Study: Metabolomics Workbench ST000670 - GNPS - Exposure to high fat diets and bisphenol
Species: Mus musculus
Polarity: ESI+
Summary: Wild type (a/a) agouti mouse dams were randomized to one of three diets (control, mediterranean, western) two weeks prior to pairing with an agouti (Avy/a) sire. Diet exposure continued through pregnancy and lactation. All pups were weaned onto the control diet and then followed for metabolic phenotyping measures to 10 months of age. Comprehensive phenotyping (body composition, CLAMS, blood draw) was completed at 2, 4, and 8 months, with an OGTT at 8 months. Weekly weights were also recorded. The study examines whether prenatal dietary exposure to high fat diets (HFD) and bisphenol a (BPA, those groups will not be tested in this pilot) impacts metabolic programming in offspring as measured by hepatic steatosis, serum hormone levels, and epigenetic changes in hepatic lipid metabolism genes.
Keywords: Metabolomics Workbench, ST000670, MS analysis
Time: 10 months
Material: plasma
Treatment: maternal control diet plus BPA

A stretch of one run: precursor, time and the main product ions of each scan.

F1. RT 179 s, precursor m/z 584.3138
107.0480|2
131.0861|2
144.0540|2
159.0800|27
175.0139|4
231.0779|5
253.1239|5
287.2238|2
371.2258|3
483.1879|15
502.2949|7
539.2549|100
556.2841|2
561.1272|2
561.2369|40
561.3706|8
561.3961|3
567.4598|2
584.3126|99

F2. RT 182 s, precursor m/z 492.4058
101.0721|3
101.1075|3
102.1280|100
251.0426|13
284.2942|26
307.1076|10
327.0765|7
327.1356|6
363.1717|20
397.2057|28
397.3053|7
419.2338|35
475.2964|15

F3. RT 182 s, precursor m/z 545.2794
119.0854|8
133.0644|5
183.0401|4
229.0021|8
263.1260|11
307.1168|3
397.2012|7
411.1763|7
435.1693|24
531.2708|100
545.2744|9

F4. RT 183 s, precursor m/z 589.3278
59.0627|49
119.0858|3
133.0643|2
263.1264|8
307.1181|2
397.1985|8
411.1774|3
531.2713|66
554.2556|2
569.2294|3
576.3305|18
589.3247|100

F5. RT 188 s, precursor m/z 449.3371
59.0623|24
104.9921|2
361.2808|2
367.2812|100
389.2622|6
407.2622|3
449.3380|16

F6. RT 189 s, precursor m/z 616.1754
478.3882|1
498.1524|1
498.2853|1
514.1976|1
539.2854|1
543.1464|1
557.1633|13
616.1754|100

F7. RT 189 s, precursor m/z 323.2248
56.9643|3
56.9708|8
127.0872|2
149.0222|59
177.0049|7
177.0415|13
189.0445|2
195.0145|33
195.0525|4
217.0655|3
219.0563|83
221.1089|11
236.1532|8
237.0671|3
271.1592|6
279.0920|96
279.1199|15
323.2243|100

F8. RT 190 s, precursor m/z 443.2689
301.1407|5
309.2072|14
323.2255|19
327.2211|55
341.2358|100
345.2295|35
359.2469|60
364.2526|2
373.2846|4
383.2453|25
383.2708|6
383.3327|3
401.2555|19
401.2934|5
413.2642|84
426.3184|7
429.2372|38
429.2691|4
429.3113|6
429.3468|6
441.2875|3
443.2680|71

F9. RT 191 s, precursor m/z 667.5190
199.0216|1
219.1742|6
309.2079|2
323.2255|2
327.2195|10
341.2349|9
345.2312|8
359.2468|6
383.2496|4
401.2591|2
415.2820|1
453.3633|1
580.3806|1
597.4016|9
607.4962|15
625.5109|1
629.2362|1
629.3469|1
629.4020|19
629.4771|3
647.4724|1
667.5177|100

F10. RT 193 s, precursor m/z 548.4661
119.0851|6
146.9817|2
251.2013|8
263.1279|2
279.2305|12
341.3058|6
369.2877|4
397.2001|4
443.2583|2
471.2599|5
487.2814|58
489.2853|4
513.4255|2
531.2753|16
531.4426|12
546.2753|2
546.3528|100
548.4671|13

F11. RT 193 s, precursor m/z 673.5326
166.0205|3
219.1734|4
329.2420|72
367.2810|11
384.1878|5
389.2624|3
487.2813|2
546.3492|4
602.3568|100
602.4068|3
673.5357|32

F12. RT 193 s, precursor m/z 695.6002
329.2420|41
350.3046|2
351.3077|100
367.2818|5
389.2621|2
546.3491|3
602.3564|23
673.5325|18
695.6004|29

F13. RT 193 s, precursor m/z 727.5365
327.2197|6
341.2367|4
345.2315|4
351.3079|3
359.2477|2
383.2526|6
443.2675|19
607.4962|8
667.5180|90
685.5292|3
719.5613|100
727.5409|8

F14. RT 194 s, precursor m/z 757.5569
327.2200|8
341.2376|3
345.2297|10
359.2453|4
367.2814|4
383.2503|4
413.2661|100
443.2667|13
607.4977|6
667.5173|72
719.5595|25
727.5444|5
727.5864|2
757.5563|17

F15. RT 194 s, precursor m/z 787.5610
301.1370|3
309.2079|2
327.2188|9
345.2303|7
383.2485|4
401.2563|5
411.9601|3
413.2663|100
443.2676|59
461.2805|2
635.4905|3
653.4998|6
667.5183|33
719.5591|8
727.4725|2
727.5414|26
757.5164|6
757.5610|14
787.5610|53

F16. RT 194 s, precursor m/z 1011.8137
327.2197|5
345.2326|5
383.2463|3
401.2581|4
413.2682|8
443.2692|17
635.4862|3
653.4979|4
667.5180|88
685.5333|3
727.5400|17
757.5352|2
787.5619|15
951.7879|2
1011.8123|100

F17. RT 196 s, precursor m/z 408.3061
57.0716|2
71.0861|3
113.1325|2
149.0227|100
167.0330|14
236.1605|3
250.1768|5
279.1578|8
356.2905|5
391.2835|37
408.3099|4

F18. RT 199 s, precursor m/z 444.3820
59.0622|22
328.2268|5
341.2369|4
342.2395|11
346.2372|4
359.2470|2
360.2519|7
367.2818|100
384.2533|3
399.2485|4
402.2615|3
427.3130|3
444.3790|26

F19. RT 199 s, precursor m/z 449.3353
59.0624|100
342.2419|4
367.2801|15
389.2630|5
407.2635|5
444.2717|4
444.3787|8
449.3383|72

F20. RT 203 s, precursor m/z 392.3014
57.0721|2
71.0868|3
149.0232|100
150.0263|41
167.0337|12
168.0364|6
279.1591|3
280.1631|6

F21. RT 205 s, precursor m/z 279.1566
88.1117|13
98.9747|28
116.9869|18
121.0284|8
149.0232|100
158.9927|23
159.0320|12
159.0408|6
167.0345|10
177.0029|19
177.0433|19
195.0182|26
195.0530|9
196.1048|9
201.0494|19
205.0889|6
219.0555|35
219.0990|7
237.0262|8
237.0656|7
237.0996|7
279.1594|11

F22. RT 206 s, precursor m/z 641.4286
203.1426|3
219.1737|77
353.1874|9
393.0917|3
525.2134|4
581.2771|18
624.3987|4
637.3025|52
637.3383|100
641.4279|40

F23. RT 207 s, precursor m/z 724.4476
88.1127|19
353.1870|4
581.2754|7
637.3383|56
665.3472|3
682.3638|100
682.4540|3

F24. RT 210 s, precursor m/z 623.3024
59.0625|6
184.0715|11
395.3491|2
533.2789|4
560.4057|6
578.4172|100
623.2998|39

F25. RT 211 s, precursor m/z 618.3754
88.1125|23
228.2693|3
425.3226|70
506.1918|2
531.2731|4
558.1702|2
559.1664|4
616.3907|3
618.3763|100

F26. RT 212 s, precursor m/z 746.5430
133.0629|1
133.0840|1
177.0901|17
177.1102|1
184.0726|1
221.1162|1
356.2919|4
356.3547|1
413.2669|11
425.3203|1
531.2708|1
547.3087|3
559.1713|1
618.1833|5
618.2163|1
618.3820|17
678.2441|1
711.1608|1
729.3322|1
744.1725|1
746.5403|100

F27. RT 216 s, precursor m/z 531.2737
119.0855|44
133.0649|13
135.0799|2
235.1462|2
243.1052|2
261.1107|1
263.1292|3
279.1188|1
307.1157|4
369.2656|1
387.2885|1
397.2006|12
411.1809|7
471.3296|1
529.5607|1
531.2736|100

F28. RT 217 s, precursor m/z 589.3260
59.0618|25
119.0877|2
133.0648|1
198.1227|1
201.1076|1
313.2347|4
314.2403|6
314.2623|1
392.2809|1
397.2006|1
411.1803|3
441.2867|1
529.3033|1
531.2372|1
531.2744|28
531.3237|2
531.3826|6
531.4211|1
531.4530|3
572.4230|4
587.4719|1
589.3286|100

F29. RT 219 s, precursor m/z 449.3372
59.0621|53
121.0302|2
149.0229|100
167.0338|5
279.1599|4
391.2850|12
449.3369|24

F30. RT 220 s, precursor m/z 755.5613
126.0220|12
337.2536|11
341.2383|4
355.2579|6
365.1378|9
387.2512|4
397.2925|11
415.3090|3
462.2661|32
464.2849|6
480.2783|100
498.2866|57
521.3249|5
538.3516|15
538.3904|8
538.4239|11
538.4900|4
695.5289|4
695.5504|4
695.5831|3
738.5361|37
755.5605|58

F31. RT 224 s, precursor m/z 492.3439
60.0816|3
102.1277|100
149.0221|3
251.0490|9
307.1105|14
363.1734|27
371.2412|3
381.3004|15
391.2897|10
393.2935|4
419.2318|14
475.2963|28
490.3319|3
490.3905|10
492.3452|51

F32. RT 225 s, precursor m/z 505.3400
59.0613|35
133.0622|2
149.0245|4
188.1519|6
251.0439|17
253.1346|2
307.1075|17
363.1735|33
381.3013|9
419.0905|5
419.2346|28
444.9975|3
447.3855|3
475.2730|4
475.3003|39
479.2829|3
488.3018|2
490.3954|9
492.1728|6
492.3441|69
492.4048|45
505.3387|100

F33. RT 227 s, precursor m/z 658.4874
133.0641|3
133.0825|1
177.0906|32
391.2793|1
459.2586|6
478.3491|2
478.3896|18
555.2726|1
597.4238|1
598.4178|2
617.1844|3
641.3091|1
641.4648|1
658.4868|100

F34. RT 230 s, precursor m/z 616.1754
184.0721|3
538.4214|100
557.1636|11
616.1761|82

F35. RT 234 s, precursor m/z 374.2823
88.1129|6
163.0758|3
245.1692|3
310.3118|63
319.1554|4
319.1832|4
319.2298|5
319.3009|57
319.8126|5
357.3004|11
374.2827|100

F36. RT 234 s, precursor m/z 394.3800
59.0617|100
84.0787|2
133.0887|2
149.0210|17
150.0262|15
151.0273|25
152.0280|6
167.0325|2
168.0366|5
195.1210|8
319.3193|4
349.3258|3
377.3250|8
381.3000|18
381.3334|6
381.3844|41
394.3803|21

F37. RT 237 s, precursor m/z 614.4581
133.0651|3
177.0908|34
280.2226|1
371.2456|1
415.2338|6
490.3473|1
490.3838|5
490.4244|2
507.0674|1
516.4579|2
555.1664|1
555.3186|3
614.4592|100

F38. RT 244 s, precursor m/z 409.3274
57.0722|3
71.0872|4
113.1339|2
149.0230|100
150.0255|53
167.0338|15
168.0357|8
279.1603|4
280.1610|9
325.3264|3
392.2871|57
409.3291|45

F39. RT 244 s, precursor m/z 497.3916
59.0615|33
59.0712|8
184.0735|30
185.0775|5
280.1632|5
284.1780|9
333.3167|4
392.2912|27
409.3308|8
415.2768|31
420.3526|6
439.2295|7
439.2679|4
439.3410|31
439.4325|21
452.3438|4
452.4128|9
453.2516|4
462.3716|6
479.3315|20
480.3939|15
497.3878|100

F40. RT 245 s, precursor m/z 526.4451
88.1127|56
104.1049|3
133.0631|2
133.0855|2
184.0709|16
185.0789|7
186.0750|2
327.1993|7
413.2711|2
415.2782|8
491.4524|2
497.1980|2
497.2796|5
497.3447|24
497.3746|4
497.3926|19
497.4160|6
508.3699|10
509.2734|2
509.3950|4
509.4374|5
526.4444|100

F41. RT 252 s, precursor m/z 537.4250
59.0617|24
148.0143|4
430.3855|5
435.3124|2
441.2971|3
444.3922|3
451.2722|2
462.4003|3
501.3549|100
501.3969|6
501.4345|2
537.4259|42

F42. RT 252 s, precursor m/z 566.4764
88.1120|36
133.0647|3
149.1338|3
184.0726|5
203.1784|3
369.3523|54
371.2592|3
417.2870|12
451.2991|6
461.3653|4
479.3711|19
501.3571|61
501.4077|5
525.2110|6
537.2502|6
537.3465|40
537.3948|15
537.4222|95
566.4785|100

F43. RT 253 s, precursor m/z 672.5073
133.0629|3
133.0817|1
177.0917|27
184.0710|2
369.3493|3
394.3026|1
459.2563|6
479.3733|2
501.3634|1
529.3779|2
537.4272|2
547.0250|2
566.1251|1
566.3702|1
566.3846|4
566.4218|1
566.4502|4
566.4818|10
566.5264|2
599.3265|1
655.3463|1
672.5046|100

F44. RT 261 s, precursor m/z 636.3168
543.3429|10
563.2311|3
589.2846|12
602.4132|23
619.2938|100
636.3217|9

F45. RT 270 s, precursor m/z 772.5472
184.0730|12
303.3050|16
321.3159|27
338.3420|100
435.3472|2
675.6723|9
772.5488|69

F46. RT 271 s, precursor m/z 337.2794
95.0898|2
135.1134|7
142.0984|2
194.0887|2
254.1487|4
261.2594|3
303.3080|13
321.2191|3
321.2381|4
321.2571|3
321.3147|100

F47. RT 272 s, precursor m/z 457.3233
173.0406|2
303.1785|3
338.3491|8
344.3560|28
396.3370|2
396.3941|11
397.2971|1
408.3401|3
415.2970|6
415.3100|4
425.3564|4
425.3942|4
425.4466|1
457.3288|100

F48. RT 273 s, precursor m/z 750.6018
360.3242|45
413.2671|100
697.6637|2
750.6008|16

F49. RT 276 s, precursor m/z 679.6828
59.0622|50
303.3024|3
304.3079|10
305.3083|6
321.3146|7
322.3192|16
323.3224|9
324.3259|4
338.3421|46
339.3449|100
340.3484|92
341.0940|6
341.3520|47
342.0976|7
342.3577|11
578.4739|4
620.4910|4
621.4301|5
662.4640|4
677.1855|7
677.6813|50
679.6902|53

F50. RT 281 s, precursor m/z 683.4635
59.0623|3
336.1837|2
345.3529|2
454.1251|2
455.1297|3
509.1851|3
510.1895|11
511.1928|16
566.2506|6
567.2555|14
621.3141|4
622.3153|17
623.3174|100
643.2926|51
683.4639|51

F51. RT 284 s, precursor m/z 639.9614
223.0519|4
224.0551|3
271.2058|2
272.2094|3
279.1147|4
280.1178|4
335.1776|3
336.1811|4
453.1231|3
454.1266|7
455.1291|4
509.1861|7
510.1897|27
511.1921|19
565.2479|2
566.2523|17
567.2552|18
622.3138|63
623.3168|100

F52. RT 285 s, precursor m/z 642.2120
223.0514|10
224.0545|7
272.2075|4
279.1137|6
280.1178|6
336.1795|4
453.1237|5
454.1262|15
455.1271|11
509.1841|9
510.1889|33
511.1909|37
512.1954|10
513.1953|10
566.2495|8
567.2540|12
568.2563|5
569.2595|11
622.3133|15
623.3162|40
624.3184|15
625.3215|100

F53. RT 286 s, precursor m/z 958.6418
509.1844|8
565.2486|9
621.3109|100
722.4293|16
958.6452|37

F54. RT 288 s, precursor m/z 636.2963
184.0729|3
223.0507|3
224.0555|2
337.1611|3
454.1274|6
509.1844|5
510.1876|24
565.2438|2
566.2480|34
566.4546|100
570.2497|2
619.2989|11
619.4860|4
621.3102|15
626.3143|2

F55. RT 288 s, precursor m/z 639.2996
223.0522|6
224.0555|3
271.2061|4
272.2094|5
279.1151|7
280.1184|5
335.1777|7
336.1814|9
453.1234|8
454.1273|11
509.1857|20
510.1887|38
565.2489|9
566.2509|40
620.3243|3
621.3109|10
622.3123|100
623.3580|4
623.7366|2
623.9421|6
624.1367|3
624.3232|2

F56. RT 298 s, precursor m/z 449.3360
59.0620|100
86.0973|3
149.0237|40
167.0336|4
279.1585|9
391.2850|59
413.2619|22
419.3147|19
419.3530|3
436.3430|58
436.4135|3
449.3363|32

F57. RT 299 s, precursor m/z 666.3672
352.2544|2
509.1867|4
565.2453|3
590.4781|3
621.3076|37
626.4132|5
643.2926|66
643.4320|1
666.3676|100

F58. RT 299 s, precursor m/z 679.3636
59.0624|16
433.1566|1
509.1863|4
565.2456|3
619.1873|1
621.3073|34
626.4228|1
643.2931|16
643.4434|1
666.3669|53
679.3631|100

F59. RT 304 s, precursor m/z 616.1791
184.0731|28
334.2430|2
335.2406|2
349.2581|2
352.2467|5
353.2550|4
366.2782|2
367.2756|2
445.3710|3
485.3609|23
486.0810|2
498.1505|4
557.1630|16
573.4757|4
590.4644|4
591.4910|18
608.3611|2
608.4644|72
608.5073|3
616.1768|100

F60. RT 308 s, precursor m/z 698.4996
119.0850|4
146.9819|3
239.2345|3
385.2944|8
501.3508|3
514.4575|82
515.4615|32
519.3652|8
638.4484|100
639.3549|2
639.4535|54
653.4420|9
656.1680|2

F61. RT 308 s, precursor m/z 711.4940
59.0623|4
514.4606|12
515.4600|22
519.3652|4
638.4522|13
639.4542|34
653.4337|3
656.1700|2
697.5245|20
698.5237|100
711.4909|47

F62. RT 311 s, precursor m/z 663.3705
59.0627|11
147.0219|2
147.1156|3
165.0310|4
210.9912|2
228.9981|4
305.0354|5
361.0934|5
417.1566|100
417.1992|3
487.2348|34
487.3531|6
487.3768|4
487.3943|4
586.3115|3
628.4927|4
630.4458|3
646.4739|4
663.3656|58

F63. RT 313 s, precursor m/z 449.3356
59.0625|100
352.3593|7
353.3604|39
449.3360|54
